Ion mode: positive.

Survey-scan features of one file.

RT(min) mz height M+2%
16.22 732.731 2.0e1 -
16.22 597.504 1.7e1 -
16.22 505.448 1.6e1 -
16.22 583.494 1.6e1 -
16.22 282.236 1.1e1 -
16.23 623.638 4.6e1 -
16.23 595.598 4.6e1 -
16.23 673.645 3.3e1 -
16.23 549.522 3.1e1 -
16.23 371.287 2.4e1 -
16.23 100.015 1.5e1 -
16.23 715.217 1.4e1 -
16.23 486.509 1.3e1 -
16.24 526.533 4.3e1 -
16.24 579.576 4.1e1 -
16.24 593.585 3.9e1 -
16.24 571.498 1.9e1 -
16.24 500.533 1.4e1 -
16.24 754.726 1.3e1 -
16.24 652.669 4.2e1 -
16.24 621.623 4.1e1 -
16.24 553.546 3.6e1 -
16.24 603.558 3.6e1 -
16.24 567.572 3.4e1 -
16.24 691.700 2.2e1 -
16.24 514.545 1.8e1 -
16.24 685.464 1.1e1 -
16.24 129.996 1.0e1 -
16.25 576.548 5.4e1 -
16.25 658.629 4.6e1 -
16.25 614.561 4.0e1 -
16.25 537.522 3.3e1 -
16.25 140.998 2.7e1 -
16.25 399.326 2.2e1 -
16.25 509.491 1.7e1 -
16.25 363.309 1.2e1 -
16.26 522.509 4.2e1 -
16.26 670.626 3.2e1 -
16.26 651.664 2.8e1 -
16.26 613.554 2.7e1 -
16.26 547.511 2.2e1 -
16.26 142.995 1.2e1 -
16.27 139.992 4.9e1 -
16.27 617.582 3.4e1 -
16.27 549.516 3.4e1 -
16.27 665.678 3.2e1 -
16.27 520.495 2.8e1 -
16.27 484.492 2.3e1 -
16.27 518.494 1.8e1 -
16.27 571.506 1.5e1 -
16.27 485.370 1.2e1 -
16.28 610.626 5.2e1 -
16.28 605.581 4.7e1 -
16.28 668.640 3.3e1 -
16.28 551.536 3.2e1 -
16.28 686.653 3.0e1 -
16.28 558.515 2.6e1 -
16.28 694.497 1.8e1 -
16.28 707.463 1.8e1 -
16.29 538.545 5.3e1 -
16.29 548.524 4.6e1 -
16.29 146.986 4.2e1 -
16.29 674.655 4.1e1 -
16.29 577.554 3.8e1 -
16.29 588.565 3.7e1 -
16.29 575.535 3.4e1 -
16.29 714.689 3.4e1 -
16.29 672.646 3.2e1 -
16.29 659.627 2.9e1 -
16.29 569.593 2.9e1 -
16.29 465.415 1.1e1 -
16.30 666.683 3.7e1 -
16.30 341.270 1.7e1 -
16.30 521.488 1.7e1 -
16.30 519.468 1.6e1 -
16.30 565.558 4.5e1 -
16.30 605.589 4.4e1 -
16.30 588.550 4.0e1 -
16.30 609.619 4.0e1 -
16.30 628.578 2.9e1 -
16.30 523.510 2.5e1 -
16.30 498.515 2.4e1 -
16.30 663.464 2.2e1 -
16.30 141.991 1.6e1 -
16.30 717.603 1.0e1 -
16.31 524.527 4.8e1 -
16.31 591.568 4.5e1 -
16.31 637.638 4.2e1 -
16.31 143.965 3.2e1 -
16.31 560.521 3.2e1 -
16.31 553.553 3.0e1 -
16.31 643.589 2.9e1 -
16.31 457.358 1.5e1 -
16.31 760.787 1.3e1 -
16.31 665.427 1.0e1 -
16.32 510.505 3.6e1 -
16.32 401.296 3.0e1 -
16.32 704.726 2.4e1 -
16.32 626.565 2.0e1 -
16.32 391.291 2.0e1 -
16.33 619.594 4.6e1 -
16.33 660.647 4.5e1 -
16.33 551.547 3.1e1 -
16.33 641.592 2.7e1 -
16.33 313.246 2.5e1 -
16.33 339.350 2.3e1 -
16.33 598.544 2.2e1 -
16.33 927.263 1.5e1 -
16.34 676.664 5.2e1 -
16.34 589.553 4.3e1 -
16.34 692.713 4.1e1 -
16.34 182.195 3.8e1 -
16.34 574.545 3.6e1 -
16.34 702.697 3.2e1 -
16.34 413.280 3.1e1 -
16.34 675.662 2.7e1 -
16.34 587.548 2.5e1 -
16.34 597.622 2.4e1 -
16.34 533.486 2.2e1 -
16.34 584.627 1.9e1 -
16.34 105.960 1.4e1 -
16.34 449.392 1.1e1 -
16.35 616.578 5.2e1 -
16.35 607.599 4.7e1 -
16.35 581.593 4.2e1 -
16.35 399.324 3.0e1 -
16.35 408.365 1.6e1 -
16.35 215.130 1.3e1 -
16.35 524.521 4.7e1 -
16.35 498.505 2.1e1 -
16.35 584.503 1.7e1 -
16.35 273.177 1.4e1 -
16.35 708.511 1.4e1 -
16.35 517.370 1.2e1 -
16.35 402.298 1.1e1 -
16.36 588.556 4.3e1 -
16.36 644.607 4.1e1 -
16.36 560.530 3.9e1 -
16.36 508.498 3.5e1 -
16.36 601.552 3.3e1 -
16.36 661.652 3.1e1 -
16.36 512.529 2.9e1 -
16.36 583.607 2.6e1 -
16.36 555.568 2.4e1 -
16.36 712.657 2.1e1 -
16.36 506.479 1.9e1 -
16.37 595.605 4.9e1 -
16.37 649.644 3.7e1 -
16.37 690.685 3.5e1 -
16.37 651.659 3.3e1 -
16.37 537.524 3.0e1 -
16.37 697.653 2.5e1 -
16.37 556.449 1.7e1 -
16.37 489.339 1.5e1 -
16.38 539.536 3.1e1 -
16.38 682.627 2.7e1 -
16.38 217.110 2.6e1 -
16.38 186.984 1.4e1 -
16.39 581.586 3.9e1 -
16.39 572.516 3.0e1 -
16.39 523.499 2.8e1 -
16.39 485.372 2.6e1 -
16.39 384.354 1.7e1 -
16.40 357.271 3.5e1 -
16.40 553.549 3.1e1 -
16.40 561.515 2.9e1 -
16.40 702.684 2.6e1 -
16.40 136.026 2.0e1 -
16.40 541.564 1.8e1 -
16.40 530.484 1.3e1 -
16.40 732.608 1.3e1 -
16.41 406.340 5.0e1 -
16.41 563.538 3.5e1 -
16.41 623.626 3.4e1 -
16.41 657.608 3.3e1 -
16.41 603.560 3.3e1 -
16.41 391.297 2.4e1 -
16.41 585.515 2.2e1 -
16.41 765.710 1.2e1 -
16.41 500.527 1.2e1 -
16.41 536.528 5.0e1 -
16.41 638.664 3.8e1 -
16.41 546.507 2.8e1 -
16.41 559.498 2.1e1 -
16.41 764.539 1.9e1 -
16.42 688.681 3.7e1 -
16.42 401.298 3.2e1 -
16.42 535.498 2.9e1 -
16.42 521.491 2.3e1 -
16.42 640.583 1.9e1 -
16.42 528.556 1.7e1 -
16.42 473.345 1.6e1 -
16.43 605.588 5.1e1 -
16.43 630.596 4.7e1 -
16.43 146.986 3.7e1 -
16.43 567.566 3.3e1 -
16.43 143.965 3.1e1 -
16.43 587.528 2.9e1 -
16.43 525.524 2.8e1 -
16.43 569.586 2.6e1 -
16.43 140.998 1.8e1 -
16.43 484.491 1.6e1 -
16.43 493.350 1.4e1 -
16.43 463.406 1.2e1 -
16.44 646.632 4.6e1 -
16.44 647.618 3.9e1 -
16.44 692.698 3.9e1 -
16.44 601.552 3.7e1 -
16.44 615.552 3.4e1 -
16.44 627.558 2.6e1 -
16.44 561.530 2.1e1 -
16.45 632.610 4.9e1 -
16.45 674.669 4.5e1 -
16.45 591.567 4.1e1 -
16.45 577.555 3.9e1 -
16.45 678.691 3.7e1 -
16.45 553.558 2.9e1 -
16.45 113.018 9.1e0 -
16.46 633.615 4.6e1 -
16.46 540.547 4.3e1 -
16.46 684.648 2.8e1 -
16.46 573.518 2.5e1 -
16.46 788.629 2.5e1 -
16.46 558.509 2.2e1 -
16.46 509.491 1.8e1 -
16.46 579.566 4.2e1 -
16.46 661.643 3.9e1 -
16.46 654.630 3.0e1 -
16.46 702.700 2.7e1 -
16.46 643.600 2.5e1 -
16.46 663.477 2.5e1 -
16.46 438.392 1.9e1 -
16.46 170.099 1.5e1 -
16.46 597.506 1.3e1 -
16.47 664.668 5.2e1 -
16.47 579.572 4.2e1 -
16.47 659.633 3.7e1 -
16.47 587.520 3.4e1 -
16.47 732.712 3.3e1 -
16.47 385.300 3.1e1 -
16.47 391.289 2.2e1 -
16.47 532.486 2.0e1 -
16.48 551.534 3.5e1 -
16.48 548.518 3.4e1 -
16.48 549.515 2.7e1 -
16.48 102.131 2.7e1 -
16.48 685.648 2.3e1 -
16.48 511.500 1.9e1 -
16.48 701.690 1.2e1 -
16.48 721.527 1.2e1 -
16.49 593.585 4.9e1 -
16.49 540.558 4.9e1 -
16.49 658.631 4.5e1 -
16.49 630.596 3.6e1 -
16.49 617.578 3.3e1 -
16.49 655.615 2.8e1 -
16.49 569.596 2.3e1 -
16.50 624.637 4.6e1 -
16.50 705.524 2.7e1 -
16.50 571.498 2.0e1 -
16.50 625.214 1.9e1 -
16.50 557.589 1.5e1 -
16.50 147.942 1.0e1 -
16.51 621.612 5.3e1 -
16.51 564.558 5.1e1 -
16.51 623.628 4.7e1 -
16.51 546.511 2.8e1 -
16.51 520.491 2.6e1 -
16.51 782.720 1.8e1 -
16.51 497.498 1.6e1 -
16.51 129.995 1.5e1 -
16.52 600.546 3.5e1 -
16.52 698.659 3.3e1 -
16.52 551.541 3.0e1 -
16.52 602.571 4.5e1 -
16.52 663.659 3.5e1 -
16.52 671.632 3.3e1 -
16.52 577.548 3.2e1 -
16.52 510.509 2.7e1 -
16.52 440.378 2.2e1 -
16.52 763.526 1.8e1 -
16.52 457.340 1.4e1 -
16.52 434.359 1.4e1 -
16.53 552.553 4.8e1 -
16.53 581.586 4.2e1 -
16.53 672.637 4.1e1 -
16.53 631.583 3.5e1 -
16.53 565.553 3.5e1 -
16.53 535.504 2.8e1 -
16.53 641.584 2.8e1 -
16.53 577.383 2.3e1 -
16.53 407.342 1.6e1 -
16.53 100.512 1.4e1 -
16.54 576.556 4.9e1 -
16.54 610.625 4.5e1 -
16.54 512.519 3.6e1 -
16.54 692.686 3.3e1 -
16.54 508.480 2.3e1 -
16.54 667.586 2.3e1 -
16.54 479.340 1.3e1 -
16.55 638.649 5.1e1 -
16.55 610.200 4.9e1 -
16.55 612.192 2.9e1 -
16.55 668.616 2.6e1 -
16.55 702.691 2.6e1 -
16.55 371.281 2.5e1 -
16.55 583.603 2.3e1 -
16.55 761.698 2.2e1 -
16.55 683.664 2.0e1 -
16.55 718.716 1.7e1 -
16.56 628.586 3.6e1 -
16.56 399.313 2.6e1 -
16.57 674.641 4.3e1 -
16.57 562.537 4.1e1 -
16.57 687.635 3.0e1 -
16.57 746.704 2.5e1 -
16.57 547.507 2.1e1 -
16.57 544.494 2.1e1 -
16.57 512.414 1.0e1 -
16.57 595.601 4.6e1 -
16.57 586.535 3.3e1 -
16.57 103.959 2.7e1 -
16.57 570.593 2.5e1 -
16.57 384.352 1.7e1 -
16.57 335.285 1.4e1 -
16.57 927.252 1.2e1 -
16.58 658.625 5.3e1 -
16.58 660.640 4.9e1 -
16.58 575.531 3.5e1 -
16.58 730.729 2.3e1 -
16.58 506.475 2.1e1 -
16.58 484.398 1.7e1 -
16.59 550.536 4.9e1 -
16.59 664.667 4.8e1 -
16.59 536.517 4.1e1 -
16.59 593.591 4.1e1 -
16.59 623.639 3.8e1 -
16.59 708.691 3.2e1 -
16.59 549.522 2.8e1 -
16.59 585.511 2.5e1 -
16.59 686.671 2.4e1 -
16.59 709.682 2.2e1 -
16.59 520.496 2.1e1 -
16.59 492.461 1.2e1 -
16.60 674.657 4.4e1 -
16.60 560.525 3.3e1 -
16.60 627.553 3.0e1 -
16.60 512.529 2.8e1 -
16.60 546.512 2.4e1 -
16.60 519.467 2.3e1 -
16.60 751.516 1.9e1 -
16.60 341.277 1.6e1 -
16.60 688.514 1.1e1 -
16.61 596.612 5.2e1 -
16.61 146.986 4.3e1 -
16.61 635.635 4.2e1 -
16.61 602.565 4.2e1 -
16.61 645.603 3.7e1 -
16.61 574.534 3.4e1 -
16.61 656.610 3.1e1 -
16.61 526.543 2.5e1 -
16.61 510.508 2.4e1 -
16.61 546.502 2.3e1 -
16.61 530.470 2.0e1 -
16.61 526.428 1.4e1 -
16.62 582.603 5.2e1 -
16.62 621.616 4.9e1 -
16.62 690.684 4.1e1 -
16.62 537.515 2.8e1 -
16.62 217.109 2.7e1 -
16.62 611.189 2.3e1 -
16.62 487.381 2.3e1 -
16.62 503.429 1.4e1 -
16.63 616.583 5.0e1 -
16.63 575.537 3.3e1 -
16.63 707.644 2.6e1 -
16.63 184.989 2.3e1 -
16.63 441.352 2.3e1 -
16.63 555.584 1.5e1 -
16.63 618.606 4.7e1 -
16.63 644.606 3.7e1 -
16.63 631.594 3.6e1 -
16.63 565.543 3.6e1 -
16.63 657.615 2.5e1 -
16.63 762.723 2.0e1 -
16.64 607.597 4.3e1 -
16.64 670.625 3.5e1 -
16.64 143.962 1.9e1 -
16.64 475.394 1.1e1 -
16.65 650.665 4.7e1 -
16.65 613.537 3.4e1 -
16.65 522.506 2.5e1 -
16.65 665.452 1.8e1 -
16.65 506.472 1.7e1 -
16.65 691.705 1.6e1 -
16.66 646.633 5.0e1 -
16.66 261.146 4.2e1 -
16.66 663.651 3.0e1 -
16.66 494.475 2.5e1 -
16.66 547.498 1.9e1 -
